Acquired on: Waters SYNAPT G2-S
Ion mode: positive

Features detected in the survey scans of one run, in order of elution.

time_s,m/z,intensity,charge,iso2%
97,289.088,4.6e3,-,-
97,241.082,4.0e3,-,-
97,229.032,3.8e3,-,-
97,141.055,3.4e3,-,-
97,141.066,2.6e3,-,-
102,226.119,1.0e4,-,-
102,329.029,9.2e3,-,-
102,279.096,4.6e3,-,-
102,233.092,2.9e3,-,-
105,139.087,9.0e3,-,-
105,167.071,7.5e3,-,-
105,230.102,4.8e3,-,-
105,333.115,4.7e3,-,-
105,251.102,4.2e3,-,-
105,341.083,3.7e3,-,-
111,169.097,1.2e4,-,-
111,211.108,1.2e4,-,-
111,256.118,1.2e4,-,-
111,195.113,1.1e4,-,-
111,189.124,9.6e3,-,-
111,272.113,8.7e3,-,-
111,182.118,7.7e3,-,-
111,310.128,7.6e3,-,-
111,139.039,5.4e3,-,-
111,193.097,3.8e3,-,-
114,122.026,1.2e4,-,-
114,294.181,1.2e4,-,-
114,309.143,1.0e4,-,-
114,138.092,9.9e3,-,-
114,284.112,8.4e3,-,-
114,215.139,7.8e3,-,-
114,244.063,7.7e3,-,-
114,130.087,7.3e3,-,-
114,292.119,6.6e3,-,-
114,214.108,6.5e3,-,-
114,270.096,5.5e3,-,-
114,288.145,5.0e3,-,-
114,124.076,5.0e3,-,-
114,241.119,4.6e3,-,-
114,223.108,4.3e3,-,-
114,293.149,4.0e3,-,-
114,165.103,3.8e3,-,-
119,183.113,1.1e4,-,-
119,179.082,1.1e4,-,-
119,269.112,1.0e4,-,-
119,307.128,8.4e3,-,-
119,136.076,8.4e3,-,-
119,240.086,8.4e3,-,-
119,200.092,7.8e3,-,-
119,227.090,7.5e3,-,-
119,159.092,6.8e3,-,-
119,325.140,6.7e3,-,-
119,151.087,6.6e3,-,-
119,222.113,6.6e3,-,-
119,222.077,5.1e3,-,-
119,439.085,4.9e3,-,-
119,339.155,4.8e3,-,-
119,211.144,4.3e3,-,-
119,165.055,4.1e3,-,-
119,321.143,4.1e3,-,-
123,186.113,1.2e4,-,-
123,286.140,1.2e4,-,-
123,223.144,8.8e3,-,-
123,114.067,8.2e3,-,-
123,234.078,7.6e3,-,-
123,194.118,6.0e3,-,-
123,255.085,5.5e3,-,-
123,451.214,4.2e3,-,-
123,202.087,4.1e3,-,-
123,341.170,3.1e3,-,-
127,477.230,1.0e4,-,-
127,207.113,9.9e3,-,-
127,137.060,9.7e3,-,-
127,152.071,9.2e3,-,-
127,188.108,8.3e3,-,-
127,252.085,7.7e3,-,-
127,210.076,6.5e3,-,-
127,168.103,5.8e3,-,-
127,151.076,4.6e3,-,-
127,380.097,4.3e3,-,-
132,149.060,1.2e4,-,-
132,212.128,1.0e4,-,-
132,121.065,9.7e3,-,-
132,163.076,7.3e3,-,-
132,135.081,6.4e3,-,-
132,179.070,6.2e3,-,-
132,415.253,4.9e3,-,-
132,455.247,4.8e3,-,-
136,213.111,1.2e4,-,-
136,164.107,1.2e4,-,-
136,499.274,1.1e4,-,-
136,156.102,9.8e3,-,-
136,145.102,8.7e3,-,-
136,165.091,8.5e3,-,-
136,146.096,7.6e3,-,-
136,133.086,6.5e3,-,-
136,123.081,6.1e3,-,-
136,428.137,6.0e3,-,-
136,106.065,4.8e3,-,-
136,117.072,4.8e3,-,-
136,597.270,4.8e3,-,-
136,129.069,4.2e3,-,-
136,391.156,4.0e3,-,-
141,176.107,1.2e4,-,-
141,227.140,1.1e4,-,-
141,148.076,1.0e4,-,-
141,333.150,1.0e4,-,-
141,204.102,8.1e3,-,-
141,250.108,7.1e3,-,-
141,329.193,6.6e3,-,-
141,294.133,6.3e3,-,-
141,254.138,5.9e3,-,-
141,181.134,5.8e3,-,-
141,325.124,4.7e3,-,-
141,236.129,4.4e3,-,-
141,375.126,4.0e3,-,-
141,371.227,3.8e3,-,-
145,148.113,1.2e4,-,-
145,311.146,1.1e4,-,-
145,353.084,1.1e4,-,-
145,219.113,1.1e4,-,-
145,581.241,8.8e3,-,-
145,516.300,8.7e3,-,-
145,535.235,8.3e3,-,-
145,328.118,8.1e3,-,-
145,355.136,8.0e3,-,-
145,247.131,6.8e3,-,-
145,437.178,6.7e3,-,-
145,325.161,6.3e3,-,-
145,176.071,6.1e3,-,-
145,453.210,5.1e3,-,-
145,171.119,4.7e3,-,-
145,367.134,4.5e3,-,-
145,507.204,3.7e3,-,-
145,268.122,3.3e3,-,-
145,128.063,2.8e3,-,-
150,283.115,1.2e4,-,-
150,495.240,1.2e4,1,-
150,461.198,1.0e4,1,-
150,345.151,9.9e3,-,-
150,224.091,9.7e3,-,-
150,476.306,8.9e3,-,-
150,459.279,8.5e3,-,-
150,500.271,8.0e3,-,-
150,209.079,7.1e3,-,-
150,441.172,6.6e3,-,-
150,173.132,4.1e3,-,-
150,416.250,3.9e3,-,-
150,441.150,3.8e3,-,-
150,415.157,3.4e3,-,-
150,248.093,3.1e3,-,-
154,296.147,1.2e4,-,-
154,107.086,8.4e3,-,-
154,137.096,8.3e3,-,-
154,265.155,7.6e3,-,-
154,699.301,4.6e3,-,-
157,267.120,1.3e4,-,-
157,265.104,8.7e3,-,-
157,251.126,8.5e3,-,-
157,167.106,7.7e3,-,-
157,521.198,7.3e3,-,-
157,135.117,6.9e3,-,-
157,606.334,6.8e3,-,-
157,483.243,5.6e3,-,-
157,439.157,5.5e3,-,-
157,411.195,4.8e3,-,-
157,328.210,4.7e3,-,-
162,331.136,1.2e4,-,-
162,207.100,9.5e3,-,-
162,193.086,6.5e3,-,-
162,233.118,5.2e3,-,-
162,565.245,4.6e3,-,-
162,589.306,4.3e3,-,-
162,639.246,3.3e3,-,-
166,280.117,1.2e4,-,-
166,481.204,9.9e3,1,-
166,361.146,9.0e3,-,-
166,491.172,8.5e3,-,-
166,383.131,6.7e3,-,-
166,147.117,6.7e3,-,-
166,109.065,5.9e3,-,-
166,435.183,4.7e3,-,-
166,519.204,4.5e3,-,-
166,267.158,3.6e3,-,-
171,460.275,9.9e3,-,-
171,156.066,9.1e3,-,-
171,373.126,7.2e3,-,-
171,479.209,6.5e3,-,-
171,193.122,6.2e3,-,-
171,257.136,4.9e3,-,-
171,443.247,4.7e3,-,-
171,553.244,3.7e3,-,-
171,377.122,2.3e3,-,-
175,163.112,1.1e4,-,-
175,131.050,9.1e3,-,-
175,293.149,7.8e3,-,-
175,664.337,3.4e3,-,-
175,335.147,2.3e3,-,-
180,427.193,1.0e4,-,-
180,337.161,8.0e3,-,-
180,104.071,7.1e3,-,-
180,457.111,6.8e3,-,-
180,208.134,5.9e3,-,-
180,650.357,5.7e3,-,-
180,177.128,5.1e3,-,-
180,281.136,4.7e3,-,-
180,609.271,4.4e3,-,-
180,683.272,4.3e3,-,-
180,633.331,4.0e3,-,-
180,307.151,3.8e3,-,-
180,323.146,3.8e3,-,-
180,339.177,2.1e3,-,-
180,647.310,1.9e3,-,-
184,224.128,1.1e4,-,-
184,427.157,1.1e4,-,-
184,351.138,1.0e4,-,-
184,223.095,9.5e3,-,-
184,399.125,9.4e3,-,-
184,563.230,8.0e3,1,-
184,451.195,4.3e3,-,-
184,406.176,3.0e3,-,-
184,400.217,2.7e3,-,-
187,159.081,1.1e4,-,-
187,287.091,1.0e4,-,-
187,527.269,9.9e3,1,-
187,147.081,9.7e3,-,-
187,153.055,4.3e3,-,-
187,161.097,3.4e3,-,-
187,611.231,3.1e3,-,-
187,499.274,3.0e3,-,-
192,243.121,4.8e3,-,-
192,463.086,4.5e3,-,-
192,221.079,4.1e3,-,-
192,590.301,4.0e3,-,-
192,343.172,2.7e3,-,-
196,817.401,7.7e3,1,39
196,694.384,6.7e3,-,-
196,677.357,5.6e3,-,-
196,708.363,3.4e3,-,-
196,293.172,2.2e3,-,-
196,729.294,2.1e3,-,-
201,405.172,1.3e4,-,-
201,241.142,1.1e4,-,-
201,525.230,1.0e4,-,-
201,523.235,8.7e3,1,-
201,487.274,7.0e3,-,-
201,459.219,6.2e3,-,-
201,244.154,6.0e3,-,-
201,227.070,3.8e3,-,-
201,169.122,3.7e3,-,-
201,199.076,3.3e3,-,-
201,727.297,3.2e3,-,-
201,518.280,1.8e3,-,-
205,273.167,1.2e4,1,-
205,250.144,1.1e4,-,-
205,175.112,6.5e3,-,-
205,535.198,4.6e3,-,-
205,259.096,4.0e3,-,-
205,118.087,3.4e3,-,-
205,459.279,2.6e3,-,-
205,699.301,1.5e3,-,-
210,847.448,1.2e4,1,-
210,119.086,1.2e4,-,-
210,223.131,1.1e4,-,-
210,233.152,1.1e4,-,-
210,372.237,9.6e3,-,-
210,249.148,8.6e3,-,-
210,331.173,8.6e3,-,-
210,210.111,8.2e3,-,-
210,355.136,5.9e3,-,-
210,378.985,5.7e3,-,-
210,457.204,5.6e3,-,-
210,357.004,3.8e3,-,-
210,277.105,1.7e3,-,-
213,441.208,7.9e3,-,-
213,271.151,7.9e3,-,-
213,411.160,5.7e3,-,-
213,321.167,3.6e3,-,-
213,151.075,3.4e3,-,-
213,370.129,2.8e3,-,-
217,435.219,6.9e3,2,-
217,341.193,6.0e3,-,-
217,738.410,6.0e3,-,-
217,209.154,4.8e3,-,-
217,429.172,4.7e3,-,-
217,611.251,4.5e3,-,-
217,721.383,3.9e3,-,-
217,299.110,1.7e3,-,-
222,489.193,1.2e4,1,-
222,607.256,1.2e4,-,-
222,653.262,1.0e4,1,57
222,191.143,9.4e3,-,-
222,139.112,9.0e3,-,-
222,267.157,7.9e3,-,-
222,383.177,5.3e3,-,-
222,321.131,5.0e3,-,-
222,634.327,4.9e3,-,-
222,229.141,4.8e3,-,-
222,205.121,3.7e3,-,-
222,374.254,3.5e3,-,-
222,771.324,3.3e3,-,-
222,617.301,2.9e3,-,-
222,351.017,2.7e3,-,-
222,390.167,2.7e3,-,-
222,177.091,1.8e3,-,-
226,237.148,1.2e4,-,-
226,295.152,9.0e3,-,-
226,301.125,7.9e3,-,-
226,219.138,6.2e3,-,-
226,308.150,5.6e3,-,-
226,161.060,4.7e3,-,-
226,393.188,3.5e3,-,-
226,474.232,3.5e3,-,-
226,253.105,2.5e3,-,-
226,505.168,2.2e3,-,-
226,238.165,1.3e3,-,-
231,295.188,1.1e4,-,-
231,265.105,6.8e3,-,-
231,277.142,6.3e3,-,-
231,221.116,5.7e3,-,-
231,267.139,5.6e3,-,-
231,465.172,5.1e3,-,-
231,697.322,4.5e3,-,-
231,288.120,4.1e3,-,-
231,235.094,3.8e3,-,-
231,283.152,3.3e3,-,-
231,164.921,2.8e3,-,-
231,435.251,1.7e3,-,-
231,327.176,1.6e3,-,-
231,357.133,1.5e3,-,-
231,743.328,1.5e3,-,-
234,306.132,1.2e4,-,-
234,145.102,1.1e4,-,-
234,193.085,9.1e3,-,-
234,211.132,3.5e3,-,-
234,117.071,2.6e3,-,-
234,228.102,2.1e3,-,-
234,371.227,1.8e3,-,-
234,143.086,1.4e3,-,-
239,237.110,1.1e4,-,-
239,345.152,1.1e4,-,-
239,311.182,8.5e3,-,-
239,181.122,6.8e3,-,-
239,464.222,5.4e3,2,-
239,450.202,4.7e3,-,-
239,446.242,4.3e3,2,-
239,165.128,4.0e3,-,-
239,465.221,3.3e3,-,-
239,574.267,1.8e3,-,-
239,177.112,1.7e3,-,-
239,595.200,1.5e3,-,-
239,203.143,1.5e3,-,-
243,788.393,1.1e4,1,-
243,567.261,8.3e3,-,-
243,579.225,7.9e3,1,-
243,782.436,5.7e3,-,-
243,444.244,4.9e3,-,-
243,528.264,4.7e3,1,-
243,759.358,3.8e3,-,-
243,198.113,3.5e3,-,-
243,391.174,3.4e3,-,-
243,765.410,2.7e3,-,-
243,817.346,2.2e3,-,-
246,801.371,1.2e4,1,52
246,254.139,1.2e4,-,-
246,165.091,9.9e3,-,-
246,141.091,9.7e3,-,-
246,205.085,6.7e3,-,-
246,412.181,6.0e3,2,-
246,185.115,5.7e3,-,-
246,549.194,4.1e3,1,-
246,637.265,2.5e3,-,-
246,383.016,2.5e3,-,-
246,289.104,2.2e3,-,-
246,815.349,2.2e3,-,-
246,174.059,1.9e3,-,-
246,501.228,1.5e3,-,-
246,231.101,1.2e3,-,-
251,655.278,6.6e3,-,-
251,678.352,5.1e3,1,-
251,207.138,5.0e3,-,-
251,661.326,3.6e3,-,-
251,483.242,1.8e3,-,-
251,387.162,1.7e3,-,-
251,692.333,1.5e3,-,-
255,697.288,1.0e4,1,63
255,233.152,8.7e3,-,-
255,193.159,5.4e3,-,-
255,369.189,4.4e3,-,-
255,225.148,4.0e3,-,-
255,441.173,3.9e3,-,-
255,276.123,2.6e3,-,-
255,359.148,2.1e3,-,-
255,713.263,1.6e3,-,-
255,593.206,1.4e3,-,-
255,263.164,1.3e3,-,-
260,397.183,7.2e3,-,-
260,301.071,6.6e3,-,-
260,253.143,6.1e3,-,-
260,213.111,5.5e3,-,-
